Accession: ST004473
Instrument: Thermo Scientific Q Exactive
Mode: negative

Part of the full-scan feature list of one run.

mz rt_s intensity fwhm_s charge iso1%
306.252 774 2.2e5 5 - -
440.133 774 1.3e6 6 1 25
200.054 774 9.7e5 23 1 8
87.009 774 7.6e5 127 - -
304.061 774 6.9e5 17 - -
135.895 775 8.2e5 3 - -
132.868 775 6.5e5 2 - -
98.967 775 4.9e5 3 - -
132.900 775 3.8e5 2 - -
137.892 775 2.6e5 3 - -
426.026 775 2.4e5 8 - -
353.050 775 2.2e5 13 - -
382.551 775 1.6e6 7 2 23
305.045 775 6.1e5 14 - -
101.024 775 5.8e5 170 - -
235.992 775 5.6e5 5 - -
299.025 775 3.6e5 12 - -
233.992 775 3.4e5 21 - -
766.109 775 2.7e5 7 - -
217.072 776 3.6e5 7 - -
239.998 776 2.8e5 6 - -
245.067 776 2.3e5 8 - -
96.923 776 2.2e5 2 - -
406.039 776 2.1e5 6 - -
144.067 776 4.3e5 29 - -
115.921 776 2.4e5 12 - -
203.056 776 6.5e5 8 - -
219.051 777 3.8e5 26 - -
563.124 777 3.6e5 6 - -
163.025 777 3.2e5 28 - -
96.996 777 2.9e5 2 - -
314.966 777 2.9e5 5 - -
260.058 777 1.4e6 5 1 15
194.906 777 9.3e5 7 - -
114.936 777 1.5e6 5 - -
370.128 777 3.9e5 7 - -
337.035 777 2.9e5 5 - -
259.062 777 2.9e5 5 - -
344.006 777 2.8e5 6 - -
96.929 778 1.3e6 3 - -
